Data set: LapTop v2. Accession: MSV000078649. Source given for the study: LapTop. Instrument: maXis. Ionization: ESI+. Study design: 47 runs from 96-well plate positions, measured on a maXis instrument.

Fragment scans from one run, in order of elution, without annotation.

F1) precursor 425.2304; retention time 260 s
50-100%: 109.060 145.101 191.107 405.246 423.238 423.270
10-50%: 105.070 118.071 123.078 127.054 129.068 149.071 154.997 160.081 163.110 171.094 184.047 195.099 205.053 213.095 219.132 223.118 230.126 235.127 237.163 237.931 240.068 262.154 264.108 267.165 269.160 291.123 296.163 319.149 331.150 372.291

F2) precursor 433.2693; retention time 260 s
50-100%: 189.124 277.137 293.132 378.228 415.248 417.226 431.210
10-50%: 53.043 117.071 128.115 135.042 148.009 153.086 159.024 163.112 165.115 167.067 176.085 193.125 194.098 218.120 228.131 234.167 237.175 255.146 267.096 271.102 285.172 319.167 333.166 335.153 347.193 371.218 377.227 413.213 415.207

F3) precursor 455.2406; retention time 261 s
50-100%: 211.094 267.121
10-50%: 103.052 121.110 125.096 144.054 146.061 146.105 171.102 174.085 187.124 193.154 207.074 213.073 220.093 232.060 245.138 268.116 277.147 311.184 337.155 391.160 399.185 452.281 453.201 453.250 453.279
0-10%: 69.063 106.072 137.139 151.116 168.095 170.107 177.123 280.094 293.170

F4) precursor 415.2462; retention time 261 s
50-100%: 171.102
10-50%: 91.057 97.098 98.099 101.102 105.068 107.088 109.101 117.069 125.094 131.046 135.083 144.102 153.088 156.098 161.059 161.089 163.117 172.107 186.000 187.146 198.067 224.984 227.130 228.131 229.127 245.143 251.125 257.145 266.238 273.159 301.143 315.189 359.214 397.221 413.238

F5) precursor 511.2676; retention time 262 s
50-100%: 109.102 149.096 153.091 267.122 508.312 509.243 509.306
10-50%: 124.119 125.095 135.082 143.083 147.081 147.114 150.027 155.124 161.100 163.110 171.125 181.086 183.110 193.154 209.122 211.095 222.246 223.134 229.154 245.132 261.112 268.078 297.181 300.197 322.165 349.194 353.155 453.266 493.283

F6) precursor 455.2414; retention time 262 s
50-100%: 211.094 267.120
10-50%: 107.086 125.095 171.101 245.137 268.124 453.275
0-10%: 93.069 97.101 105.076 110.068 123.118 127.101 139.071 143.077 153.091 165.023 175.112 209.128 212.103 224.040 231.080 236.098 245.067 246.140 264.153 269.173 273.158 278.107 282.188 339.164 345.939 415.235 437.231 453.204

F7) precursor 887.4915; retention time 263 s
50-100%: 455.224
10-50%: 267.121 455.274 456.228
0-10%: 166.108 171.104 177.093 179.091 193.148 205.046 211.095 237.153 240.031 245.138 247.170 249.090 265.136 283.087 309.090 316.191 319.113 355.161 386.263 395.265 403.116 427.415 453.242 457.220 461.232 476.260 483.256 499.150 507.243 515.299 561.334 565.364

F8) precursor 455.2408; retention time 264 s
50-100%: 105.071 211.100 267.120 453.237
10-50%: 84.992 107.084 117.068 123.080 125.096 128.069 135.081 145.106 157.060 158.105 161.087 167.065 167.096 171.101 175.133 179.139 183.101 189.137 193.071 194.103 203.118 211.143 219.111 227.158 237.080 245.139 273.178 295.148 347.223 452.266 453.224 453.269

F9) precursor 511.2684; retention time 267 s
50-100%: 267.120 323.144 509.310
10-50%: 105.067 129.059 153.097 157.108 161.098 174.093 182.104 185.087 185.113 191.112 191.141 198.073 201.151 209.128 213.083 221.158 223.126 231.140 237.110 261.113 268.123 279.132 295.156 307.146 370.953 407.058 441.362 477.287 491.274 507.986 508.305 509.232 509.274

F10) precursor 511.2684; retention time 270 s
50-100%: 245.142 435.293 509.309
10-50%: 97.064 98.980 107.084 113.060 119.087 133.101 135.119 143.113 145.100 147.082 147.116 161.094 163.109 184.076 193.124 195.088 200.080 207.101 212.167 223.058 252.131 259.090 260.138 265.110 304.222 351.207 355.209 436.276 437.277 457.268 471.263 493.313 509.239

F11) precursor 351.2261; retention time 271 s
50-100%: 91.055 103.052 104.062 136.074 157.069 165.043 171.114 172.049 181.070 193.101 203.093 211.094 216.136 265.081 333.245 349.202
10-50%: 94.994 125.987 132.079 143.083 145.041 151.081 162.138 164.130 183.112 189.041 230.002 247.126 250.051 255.158 268.127 277.143 316.179 331.179 337.827 347.386

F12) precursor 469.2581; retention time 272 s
50-100%: 109.024 128.065 145.099 149.130 155.089 171.105 185.123 193.157 197.129 204.037 219.246 225.104 227.129 245.142 249.143 281.142 317.135 467.219 467.285
10-50%: 97.032 107.082 123.045 127.117 135.046 153.020 207.107 239.092 244.103 245.122 247.134 259.144 280.134 318.137 333.158 358.067 466.283

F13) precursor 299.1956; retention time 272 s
50-100%: 107.049
10-50%: 74.084 78.913 103.052 108.052 109.108 119.087 158.060 177.984 178.996 196.237 201.164 202.071 203.073 203.146 224.114 227.065 231.083 238.220 294.096
0-10%: 84.959 91.056 111.046 161.079 163.110 165.071 168.084 169.058 181.067 183.031 193.129 199.066 213.069 240.102 243.206 267.037

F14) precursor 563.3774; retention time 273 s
50-100%: 561.338
10-50%: 121.103 139.077 157.078 189.098 233.155 267.118 267.158 291.157 291.191 305.149 309.171 331.222 333.212 345.173 349.156 363.213 366.232 407.169 409.229 423.264 445.262 447.269 449.274 463.262 485.263 505.315 544.322 547.354 548.325 548.387
0-10%: 117.069 251.126 283.116 307.142 335.213

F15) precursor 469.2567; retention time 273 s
50-100%: 91.050 97.064 104.023 105.070 127.005 133.098 142.899 150.105 150.871 171.100 207.102 208.137 211.097 225.107 241.080 245.131 246.052 258.134 265.149 267.119 281.139 352.128 467.230 467.247 467.314
10-50%: 67.089 123.082 151.072 160.084 167.075 182.150 188.067 261.181 265.068 298.213 423.191

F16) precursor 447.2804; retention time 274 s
50-100%: 121.099 171.099 227.129 241.143 259.150 445.245
10-50%: 60.081 93.992 95.085 117.073 125.018 135.051 137.099 156.085 157.101 161.099 167.083 172.111 181.102 185.123 193.159 203.124 209.131 246.146 251.124 275.114 275.193 291.158 293.193 331.155 331.186 333.166 363.208 387.219 415.243 430.265

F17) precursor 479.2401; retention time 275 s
50-100%: 173.132 235.094 477.288
10-50%: 99.056 105.081 109.101 121.066 121.092 124.084 131.089 133.099 135.074 150.090 159.094 163.934 208.123 209.148 215.100 225.094 227.026 229.074 231.143 235.240 240.050 259.097 272.150 293.174 299.017 307.195 337.162 349.190 361.206 365.211 377.237 401.253 404.205

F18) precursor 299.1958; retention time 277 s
50-100%: 240.232
10-50%: 95.084 104.094 117.032 142.030 143.051 158.085 167.006 197.062 200.193 205.197 207.088 243.116 246.963 297.266
0-10%: 53.026 93.066 105.068 109.066 111.045 111.076 116.103 119.083 125.050 163.115 164.155 170.112 183.182 183.961 200.134 223.058 239.056 247.063 254.238 263.217 267.073

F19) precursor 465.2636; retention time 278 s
50-100%: 167.102 209.118 219.080 403.202 449.250 463.252 463.300
10-50%: 57.977 93.075 93.879 107.078 117.069 128.994 133.073 138.056 138.107 149.061 161.100 161.127 163.111 165.105 166.056 169.096 177.123 194.114 196.089 199.066 237.150 249.129 261.079 262.108 277.070 307.202 351.229 429.272 447.265

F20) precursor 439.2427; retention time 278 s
50-100%: 436.276 437.277
10-50%: 110.099 135.081 141.086 144.100 145.105 145.956 149.900 151.057 151.109 159.124 171.099 173.130 177.100 195.107 196.100 197.132 199.148 209.119 211.095 213.118 215.184 217.138 219.099 224.177 225.050 233.083 253.111 266.109 291.132 335.176 344.232 401.231 422.255 437.215

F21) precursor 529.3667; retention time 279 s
50-100%: 105.066 131.085 157.101 208.105 209.110 249.149 249.184 311.220 333.159 469.275 489.276 527.256 527.336
10-50%: 97.103 101.058 118.069 133.125 135.118 138.091 149.059 161.110 162.101 163.120 173.131 189.137 197.023 201.060 232.130 239.073 243.128 245.110 246.135 250.177 319.223 431.247 455.222

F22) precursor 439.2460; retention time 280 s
50-100%: 109.107 119.081 145.106 218.793 267.128 296.129 436.271 437.271
10-50%: 105.070 109.071 110.099 110.975 130.037 135.970 139.043 153.134 155.054 156.096 159.110 165.071 179.154 181.032 183.109 201.131 209.050 218.091 219.137 236.092 246.120 279.898 335.977 337.191 339.141 387.084 425.305 437.210

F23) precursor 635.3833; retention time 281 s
50-100%: 633.362 635.376
10-50%: 99.991 107.086 109.107 121.101 149.092 163.111 184.070 209.116 227.126 249.141 289.181 293.178 294.195 317.205 321.204 335.177 335.224 349.199 351.208 353.133 387.231 411.258 417.234 433.251 434.238 435.274 481.227 493.276 517.275 519.309 520.296 576.322 578.340 617.351

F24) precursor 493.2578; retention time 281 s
50-100%: 249.111 305.137 491.301
10-50%: 93.069 101.060 105.070 112.839 117.067 133.066 133.107 137.093 145.104 156.093 161.092 163.106 163.148 171.105 187.157 191.103 202.108 207.148 211.089 233.012 243.091 250.111 287.175 292.071 304.222 306.138 361.201 363.165 431.280 441.048 449.292 490.316 491.252

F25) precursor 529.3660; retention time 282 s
50-100%: 87.083 105.068 107.087 121.103 277.181 312.793 319.157 329.127 333.165 349.193 377.194 513.297 527.267 527.324
10-50%: 91.060 105.873 130.067 135.039 142.047 154.122 156.079 169.097 179.100 180.038 181.125 193.115 203.223 205.127 229.077 257.124 276.865 277.212 293.105 294.222 331.162 501.294

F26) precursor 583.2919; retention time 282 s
50-100%: 580.352 581.325 581.338 581.365
10-50%: 106.096 125.097 139.076 153.099 165.086 171.102 177.093 179.143 193.088 195.102 203.100 207.112 213.112 217.134 229.080 268.155 277.179 278.210 279.160 294.209 296.146 319.668 320.112 367.211 377.218 388.165 395.169 399.223 409.181 423.198 495.296 563.357

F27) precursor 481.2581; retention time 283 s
50-100%: 109.068 149.097 179.104 479.263
10-50%: 93.081 98.101 108.084 118.069 121.101 123.045 125.095 142.101 147.083 147.115 148.070 148.087 165.129 178.075 181.086 182.094 185.133 187.114 188.098 191.112 199.139 203.039 211.155 213.162 253.090 272.197 273.154 277.176 315.200 353.192 353.286 479.298

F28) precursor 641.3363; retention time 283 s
50-100%: 227.127 451.195 639.309
10-50%: 109.114 121.096 122.105 124.086 145.103 147.046 155.073 167.109 183.120 203.061 205.116 209.114 221.156 223.100 231.152 245.111 295.185 309.165 321.184 327.120 333.714 335.181 335.225 409.219 410.209 425.208 451.214 452.235 469.235 587.365 638.297 638.431 639.361

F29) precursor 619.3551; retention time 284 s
50-100%: 227.128 617.362
10-50%: 97.099 109.066 149.098 163.153 167.105 201.043 207.097 245.083 245.137 247.139 317.165 321.100 323.212 333.208 335.183 363.188 387.159 397.217 401.215 413.222 415.241 417.268 419.249 433.243 435.254 439.284 447.271 453.323 503.314 559.328 599.346 601.391 602.347 616.312

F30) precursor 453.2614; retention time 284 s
50-100%: 105.067 451.265
10-50%: 48.033 86.994 88.100 95.047 109.098 111.043 121.114 130.065 133.105 154.164 155.151 160.084 163.114 185.133 191.051 195.116 200.103 211.103 223.133 227.129 228.130 262.949 272.159 277.170 300.078 304.250 313.117 313.166 318.769 322.376 363.272 373.235 403.739 433.257

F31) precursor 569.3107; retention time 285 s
50-100%: 566.369 567.307
10-50%: 105.069 107.085 123.080 125.098 149.132 172.128 178.096 181.121 183.097 197.078 197.132 211.090 211.117 227.126 249.149 251.125 267.152 269.134 277.176 289.180 292.278 337.199 343.222 373.232 381.185 382.198 383.219 395.197 409.218 423.195 449.137 508.389 567.267 567.348

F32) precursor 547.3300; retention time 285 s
50-100%: 107.084 125.097 171.100 199.095 213.116 227.125 231.126 245.135 359.206 545.342
10-50%: 111.080 139.075 149.059 151.079 159.120 211.145 214.111 267.158 277.178 291.161 305.144 319.187 333.167 335.210 341.196 355.209 369.230 375.254 387.190 387.240 487.277 511.289 529.300 531.344 533.275 545.271

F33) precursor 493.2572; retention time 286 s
50-100%: 491.299
10-50%: 97.069 97.099 121.088 125.097 133.098 137.055 144.109 152.154 159.042 161.094 169.073 171.112 175.112 185.060 191.070 191.150 205.117 225.122 245.080 249.108 249.143 259.100 267.099 277.177 293.138 305.139 307.153 311.117 333.183 336.189 389.212 419.266 439.001 459.277 475.276

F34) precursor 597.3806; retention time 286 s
50-100%: 595.303 595.342
10-50%: 109.103 125.094 143.080 171.098 192.097 193.114 211.089 221.116 233.113 239.121 245.109 249.145 267.154 277.218 293.168 294.132 335.217 353.198 353.231 354.229 371.196 379.209 380.212 381.179 393.219 409.200 409.207 409.255 410.264 412.197 423.232 537.329 594.319 595.814

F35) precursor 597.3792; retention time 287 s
50-100%: 595.344
10-50%: 73.081 133.103 179.101 193.087 193.120 205.120 205.140 221.116 233.117 245.147 250.155 267.122 279.153 285.206 311.213 321.159 349.199 350.187 353.191 353.226 354.227 379.209 389.208 409.250 411.268 421.228 423.188 436.247 537.313 557.362 579.354 581.305 594.328 594.352 595.294

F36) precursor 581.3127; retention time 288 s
50-100%: 579.345
10-50%: 134.103 137.095 163.082 173.097 211.086 213.110 227.167 241.148 249.140 267.157 293.169 363.213 364.212 379.204 405.234 420.250 421.247 437.248 463.262 464.268 508.322 521.310 561.333 562.361 563.356 578.330
0-10%: 139.075 151.079 195.103 221.162 277.172 318.171 335.241 481.283 505.278

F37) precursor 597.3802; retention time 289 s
50-100%: 307.153 351.215 419.246 439.226 479.267 595.343
10-50%: 95.085 105.069 107.090 125.099 161.130 211.068 213.176 217.126 227.791 269.128 293.171 322.185 335.225 353.199 353.228 363.204 379.227 393.216 409.255 410.254 423.222 424.213 440.236 458.316 480.265 543.320 579.346 581.356 594.311 595.490

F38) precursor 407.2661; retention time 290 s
50-100%: 121.040 389.245
10-50%: 93.042 97.063 99.040 107.022 119.087 122.043 176.098 215.181 233.134 249.151 347.179 353.222 390.248 405.232
0-10%: 45.919 89.923 110.866 119.052 120.845 121.112 123.081 128.072 131.076 132.993 141.086 149.061 149.095 167.101 179.076 232.147 287.197 307.156 309.167 364.782

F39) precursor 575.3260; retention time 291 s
50-100%: 227.128
10-50%: 107.082 111.080 125.059 125.098 135.116 139.074 151.113 153.090 171.100 191.103 199.096 213.115 228.131 247.122 267.167 277.177 313.182 323.171 352.178 361.202 369.195 379.201 387.203 397.218 415.229 416.237 417.232 419.239 437.248 459.245 459.296 461.253 475.311 573.336 575.319

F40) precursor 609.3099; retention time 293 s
50-100%: 179.072 179.108 209.076 421.183 423.203 435.196 606.353 607.336 607.373
10-50%: 47.902 107.084 111.078 125.098 145.100 153.085 205.123 210.086 211.098 214.136 227.124 228.127 267.169 277.213 278.219 291.195 298.207 315.186 319.192 353.198 363.164 401.224 407.180 424.205 515.372 539.279 606.395
